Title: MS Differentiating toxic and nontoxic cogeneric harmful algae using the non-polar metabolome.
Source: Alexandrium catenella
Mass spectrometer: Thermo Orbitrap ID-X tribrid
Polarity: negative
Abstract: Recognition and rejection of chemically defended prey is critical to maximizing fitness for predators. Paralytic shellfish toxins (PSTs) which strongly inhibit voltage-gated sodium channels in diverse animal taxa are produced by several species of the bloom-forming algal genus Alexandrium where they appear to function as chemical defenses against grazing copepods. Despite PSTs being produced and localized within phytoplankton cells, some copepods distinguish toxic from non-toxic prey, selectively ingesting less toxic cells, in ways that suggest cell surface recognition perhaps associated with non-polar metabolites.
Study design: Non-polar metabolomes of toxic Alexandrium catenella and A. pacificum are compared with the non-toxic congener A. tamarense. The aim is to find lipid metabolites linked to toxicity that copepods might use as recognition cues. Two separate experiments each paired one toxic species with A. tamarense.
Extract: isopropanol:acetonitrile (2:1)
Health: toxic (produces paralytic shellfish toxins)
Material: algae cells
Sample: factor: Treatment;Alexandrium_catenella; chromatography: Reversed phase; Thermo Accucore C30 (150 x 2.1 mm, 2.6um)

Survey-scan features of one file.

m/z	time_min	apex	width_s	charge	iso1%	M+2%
449.159	0.83	9.3e4	7	-	-	-
281.103	0.83	9.1e4	4	-	-	-
370.151	0.84	3.6e5	6	-	-	-
423.143	0.84	3.3e5	4	-	-	-
379.116	0.84	3.3e5	7	-	-	-
415.138	0.84	2.9e5	6	-	-	-
457.164	0.84	2.7e5	6	-	-	-
319.095	0.84	2.6e5	8	-	-	-
445.163	0.84	2.6e5	6	-	-	-
387.158	0.84	2.6e5	7	-	-	-
385.142	0.84	2.1e5	6	-	-	-
338.124	0.84	2.0e5	5	-	-	-
351.145	0.84	1.9e5	10	-	-	-
409.101	0.84	1.8e5	6	-	-	-
357.111	0.84	1.7e5	6	-	-	-
377.137	0.84	1.6e5	7	-	-	-
473.195	0.84	1.5e5	8	-	-	-
339.077	0.84	1.5e5	7	-	-	-
455.148	0.84	1.4e5	5	-	-	-
375.181	0.84	1.4e5	11	-	-	-
747.315	0.84	1.4e5	6	1	60	-
485.196	0.84	1.4e5	11	-	-	-
200.999	0.84	1.4e5	9	-	-	-
292.120	0.84	1.4e5	5	-	-	-
405.088	0.84	1.4e5	7	-	-	-
264.125	0.84	1.4e5	8	-	-	-
347.126	0.84	1.4e5	6	-	-	-
473.159	0.84	1.3e5	7	-	-	-
335.127	0.84	1.3e5	8	-	-	-
325.085	0.84	1.2e5	3	-	-	-
307.119	0.84	1.2e5	7	-	-	-
388.943	0.84	1.1e5	8	-	-	-
361.123	0.84	1.1e5	7	-	-	-
447.143	0.84	1.1e5	8	-	-	-
471.243	0.84	1.1e5	8	-	-	-
595.260	0.84	1.1e5	9	-	-	-
419.171	0.84	1.0e5	4	-	-	-
294.135	0.84	1.0e5	9	-	-	-
321.111	0.84	9.8e4	7	-	-	-
276.101	0.84	9.8e4	4	-	-	-
165.055	0.84	9.3e4	4	-	-	-
377.119	0.84	9.0e4	7	-	-	-
485.177	0.84	8.9e4	3	-	-	-
407.103	0.85	3.4e5	6	-	-	-
359.126	0.85	3.2e5	6	-	-	-
375.121	0.85	3.1e5	7	-	-	-
507.157	0.85	2.9e5	7	1	42	74
352.140	0.85	2.9e5	6	-	-	-
517.186	0.85	2.1e5	7	-	-	-
406.128	0.85	2.1e5	5	-	-	-
239.761	0.85	2.0e5	6	-	-	-
337.166	0.85	2.0e5	9	-	-	-
381.132	0.85	1.9e5	8	-	-	-
731.320	0.85	1.7e5	8	-	-	-
343.116	0.85	1.7e5	5	-	-	-
535.152	0.85	1.7e5	6	-	-	-
393.123	0.85	1.7e5	9	-	-	-
361.106	0.85	1.6e5	6	-	-	-
333.134	0.85	1.6e5	8	-	-	-
360.153	0.85	1.5e5	7	-	-	-
297.869	0.85	1.4e5	5	-	-	-
391.116	0.85	1.4e5	8	-	-	-
433.164	0.85	1.4e5	7	-	-	-
435.143	0.85	1.4e5	8	-	-	-
411.098	0.85	1.3e5	9	-	-	-
283.119	0.85	1.3e5	9	-	-	-
407.112	0.85	1.3e5	7	-	-	-
239.093	0.85	1.2e5	7	-	-	-
277.085	0.85	1.2e5	8	-	-	-
416.156	0.85	1.2e5	9	-	-	-
227.093	0.85	1.1e5	8	-	-	-
431.185	0.85	1.1e5	9	-	-	-
179.071	0.85	1.1e5	6	-	-	-
193.087	0.85	1.1e5	15	-	-	-
409.127	0.85	1.1e5	5	-	-	-
411.158	0.85	1.1e5	9	-	-	-
211.098	0.85	1.0e5	8	-	-	-
199.098	0.85	1.0e5	10	-	-	-
417.169	0.85	1.0e5	6	-	-	-
505.186	0.85	9.9e4	3	-	-	-
178.051	0.85	9.5e4	7	-	-	-
333.092	0.85	9.4e4	8	-	-	-
403.153	0.86	3.1e5	7	-	-	-
419.148	0.86	3.1e5	6	-	-	-
331.095	0.86	2.9e5	8	-	-	-
309.135	0.86	2.9e5	9	-	-	-
335.150	0.86	2.8e5	9	-	-	-
249.114	0.86	2.6e5	8	-	-	-
497.335	0.86	2.4e5	8	-	-	-
301.085	0.86	2.2e5	5	-	-	-
355.131	0.86	2.2e5	7	-	-	-
471.180	0.86	2.2e5	8	-	-	-
407.148	0.86	2.0e5	6	-	-	-
173.435	0.86	1.9e5	13	-	-	-
451.138	0.86	1.7e5	6	-	-	-
323.150	0.86	1.7e5	8	-	-	-
381.155	0.86	1.6e5	10	-	-	-
725.509	0.86	1.6e5	7	-	-	-
353.137	0.86	1.6e5	7	-	-	-
237.114	0.86	1.5e5	8	-	-	-
443.148	0.86	1.4e5	6	-	-	-
375.158	0.86	1.3e5	6	-	-	-
405.169	0.86	1.3e5	7	-	-	-
467.160	0.86	1.3e5	7	-	-	-
345.147	0.86	1.3e5	4	-	-	-
349.142	0.86	1.3e5	8	-	-	-
289.085	0.86	1.3e5	5	-	-	-
399.158	0.86	1.3e5	7	-	-	-
351.121	0.86	1.3e5	6	-	-	-
519.157	0.86	1.2e5	4	-	-	-
241.109	0.86	1.2e5	9	-	-	-
337.129	0.86	1.2e5	7	-	-	-
341.074	0.86	1.2e5	4	-	-	-
463.175	0.86	1.2e5	7	-	-	-
187.083	0.86	1.1e5	15	-	-	-
375.139	0.86	1.1e5	7	-	-	-
371.171	0.86	1.1e5	6	-	-	-
447.180	0.86	1.1e5	8	-	-	-
499.175	0.86	1.1e5	7	-	-	-
397.125	0.86	1.1e5	4	-	-	-
220.054	0.86	1.1e5	4	-	-	-
405.150	0.86	1.1e5	6	-	-	-
519.993	0.86	1.1e5	5	-	-	-
323.090	0.86	1.1e5	7	-	-	-
305.098	0.86	1.0e5	6	-	-	-
164.839	0.86	1.0e5	6	-	-	-
278.908	0.86	1.0e5	7	-	-	-
277.109	0.86	1.0e5	9	-	-	-
742.353	0.86	1.0e5	8	-	-	-
395.171	0.86	9.7e4	9	-	-	-
335.108	0.86	9.7e4	6	-	-	-
495.158	0.86	9.7e4	6	-	-	-
299.150	0.86	9.6e4	14	-	-	-
537.149	0.86	9.3e4	7	-	-	-
425.174	0.87	3.5e5	7	1	24	49
373.142	0.87	2.9e5	8	-	-	-
259.119	0.87	2.9e5	9	-	-	-
209.085	0.87	2.8e5	8	-	-	-
353.160	0.87	2.6e5	9	-	-	-
395.127	0.87	2.4e5	6	-	-	-
319.155	0.87	2.4e5	9	-	-	-
421.164	0.87	2.0e5	8	-	-	-
393.168	0.87	1.9e5	4	-	-	-
441.169	0.87	1.7e5	8	-	-	-
757.344	0.87	1.7e5	7	-	-	-
279.124	0.87	1.7e5	9	-	-	-
481.139	0.87	1.7e5	4	-	-	-
459.180	0.87	1.7e5	6	-	-	-
325.121	0.87	1.7e5	5	-	-	-
401.137	0.87	1.6e5	9	-	-	-
209.082	0.87	1.5e5	8	-	-	-
311.114	0.87	1.4e5	10	-	-	-
433.127	0.87	1.4e5	7	-	-	-
393.132	0.87	1.4e5	8	-	-	-
187.098	0.87	1.4e5	9	-	-	-
467.154	0.87	1.3e5	7	-	-	-
361.165	0.87	1.3e5	9	-	-	-
761.295	0.87	1.3e5	2	-	-	-
349.165	0.87	1.2e5	8	-	-	-
305.140	0.87	1.2e5	8	-	-	-
321.134	0.87	1.2e5	9	-	-	-
356.135	0.87	1.2e5	5	-	-	-
477.191	0.87	1.2e5	6	-	-	-
365.137	0.87	1.2e5	6	-	-	-
269.104	0.87	1.1e5	7	-	-	-
339.145	0.87	1.0e5	9	-	-	-
321.092	0.87	9.7e4	6	-	-	-
365.118	0.87	9.2e4	4	-	-	-
777.326	0.87	9.2e4	7	-	-	-
415.153	0.87	4.6e5	7	-	-	-
421.143	0.87	2.5e5	4	-	-	-
363.121	0.87	2.3e5	8	-	-	-
265.109	0.87	2.2e5	9	-	-	-
311.150	0.87	2.2e5	10	-	-	-
343.139	0.87	2.0e5	9	-	-	-
157.863	0.87	1.9e5	8	-	-	-
429.169	0.87	1.9e5	8	-	-	-
223.098	0.87	1.8e5	8	-	-	-
949.671	0.87	1.7e5	9	-	-	-
253.109	0.87	1.7e5	9	-	-	-
381.105	0.87	1.6e5	7	-	-	-
417.132	0.87	1.5e5	7	-	-	-
255.124	0.87	1.5e5	8	-	-	-
291.124	0.87	1.5e5	10	-	-	-
347.150	0.87	1.4e5	8	-	-	-
291.101	0.87	1.4e5	6	-	-	-
421.187	0.87	1.4e5	8	-	-	-
413.174	0.87	1.3e5	8	-	-	-
501.191	0.87	1.2e5	9	-	-	-
1586.012	0.87	1.2e5	8	1	104	-
387.181	0.87	1.2e5	9	-	-	-
393.155	0.87	1.1e5	12	-	-	-
367.140	0.87	1.1e5	7	-	-	-
377.160	0.87	1.0e5	10	-	-	-
331.155	0.87	1.0e5	6	-	-	-
463.148	0.87	1.0e5	5	-	-	-
225.113	0.87	1.0e5	8	-	-	-
473.177	0.87	9.6e4	4	-	-	-
205.087	0.87	9.5e4	9	-	-	-
181.087	0.87	9.0e4	11	-	-	-
